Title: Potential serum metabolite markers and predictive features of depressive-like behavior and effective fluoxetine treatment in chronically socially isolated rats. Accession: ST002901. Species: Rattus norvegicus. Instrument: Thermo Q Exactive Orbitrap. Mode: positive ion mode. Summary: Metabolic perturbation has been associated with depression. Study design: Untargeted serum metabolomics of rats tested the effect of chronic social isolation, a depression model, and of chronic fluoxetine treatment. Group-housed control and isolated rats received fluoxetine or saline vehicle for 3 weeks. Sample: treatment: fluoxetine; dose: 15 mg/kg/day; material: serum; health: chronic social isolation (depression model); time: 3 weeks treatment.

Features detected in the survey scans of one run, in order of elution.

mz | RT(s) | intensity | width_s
216.006 | 1160 | 2.8e4 | 46
213.982 | 1160 | 2.8e4 | 89
256.175 | 1160 | 2.5e4 | 406
178.990 | 1160 | 2.3e4 | 80
134.060 | 1160 | 2.2e4 | 132
80.948 | 1170 | 6.9e4 | 152
105.042 | 1173 | 9.4e5 | 53
64.016 | 1173 | 9.0e5 | 46
146.165 | 1173 | 2.7e5 | 251
135.003 | 1173 | 1.5e5 | 152
100.079 | 1173 | 4.6e4 | 79
133.063 | 1173 | 2.3e4 | 56
170.096 | 1173 | 2.2e4 | 46
118.086 | 1177 | 1.5e6 | 102
224.083 | 1177 | 1.5e6 | 871
61.040 | 1177 | 1.3e6 | 211
123.055 | 1177 | 7.8e5 | 457
128.070 | 1177 | 4.8e5 | 105
130.086 | 1177 | 4.3e5 | 73
83.058 | 1177 | 4.2e5 | 83
60.045 | 1177 | 2.5e5 | 73
158.964 | 1177 | 8.4e4 | 182
83.069 | 1177 | 6.3e4 | 33
143.118 | 1177 | 6.1e4 | 294
160.181 | 1177 | 5.6e4 | 145
199.180 | 1177 | 5.4e4 | 520
172.152 | 1177 | 4.6e4 | 122
146.060 | 1177 | 4.5e4 | 531
180.065 | 1177 | 3.9e4 | 290
216.922 | 1177 | 3.8e4 | 165
238.082 | 1177 | 3.2e4 | 79
149.071 | 1177 | 2.6e4 | 261
202.107 | 1177 | 2.1e4 | 238
130.159 | 1180 | 5.2e5 | 30
113.084 | 1180 | 2.8e5 | 13
61.029 | 1180 | 2.3e5 | 17
90.976 | 1180 | 2.3e5 | 179
75.100 | 1180 | 1.1e5 | 627
217.033 | 1180 | 9.3e4 | 20
238.089 | 1180 | 7.2e4 | 310
136.075 | 1180 | 5.7e4 | 757
100.072 | 1180 | 4.5e4 | 152
68.049 | 1180 | 4.5e4 | 23
96.057 | 1180 | 2.8e4 | 36
163.133 | 1180 | 2.1e4 | 169
113.090 | 1183 | 1.4e6 | 17
96.063 | 1183 | 2.1e5 | 23
215.035 | 1183 | 1.9e5 | 20
136.087 | 1183 | 1.4e5 | 20
285.087 | 1183 | 1.1e5 | 13
134.069 | 1183 | 4.8e4 | 17
188.175 | 1186 | 1.1e6 | 13
122.079 | 1186 | 7.3e4 | 584
100.079 | 1186 | 3.8e4 | 46
180.102 | 1186 | 2.5e4 | 310
269.210 | 1186 | 2.3e4 | 159
116.080 | 1186 | 2.2e4 | 241
171.149 | 1190 | 4.1e5 | 824
168.038 | 1190 | 1.6e5 | 797
228.232 | 1190 | 5.5e4 | 481
332.947 | 1190 | 2.7e4 | 82
105.042 | 1193 | 7.1e5 | 20
103.123 | 1193 | 1.0e5 | 17
264.960 | 1193 | 3.5e4 | 95
202.122 | 1193 | 2.4e4 | 175
125.015 | 1196 | 5.6e5 | 574
86.096 | 1196 | 3.3e5 | 379
195.122 | 1196 | 3.2e5 | 834
141.113 | 1196 | 3.0e5 | 56
104.070 | 1196 | 2.9e5 | 99
61.029 | 1196 | 1.9e5 | 36
70.065 | 1196 | 1.7e5 | 66
140.001 | 1196 | 1.7e5 | 13
220.934 | 1196 | 5.8e4 | 63
212.979 | 1196 | 3.2e4 | 30
242.075 | 1196 | 2.3e4 | 208
64.016 | 1200 | 9.3e5 | 36
84.057 | 1200 | 4.4e5 | 95
102.055 | 1200 | 3.0e5 | 96
159.149 | 1200 | 1.7e5 | 17
226.951 | 1200 | 9.7e4 | 185
207.989 | 1200 | 4.6e4 | 39
132.003 | 1200 | 3.6e4 | 53
81.047 | 1200 | 3.1e4 | 49
206.073 | 1200 | 3.0e4 | 313
342.335 | 1200 | 2.3e4 | 20
222.055 | 1203 | 3.0e5 | 36
180.044 | 1203 | 2.2e5 | 36
185.023 | 1203 | 1.1e5 | 23
227.044 | 1203 | 5.4e4 | 39
212.032 | 1203 | 4.9e4 | 39
241.049 | 1203 | 3.5e4 | 39
323.931 | 1203 | 3.1e4 | 20
326.930 | 1203 | 3.0e4 | 43
269.959 | 1203 | 2.8e4 | 26
105.070 | 1203 | 2.7e4 | 129
392.286 | 1203 | 2.0e4 | 129
125.986 | 1206 | 8.5e5 | 23
144.982 | 1206 | 8.2e5 | 40
83.058 | 1206 | 3.7e5 | 30
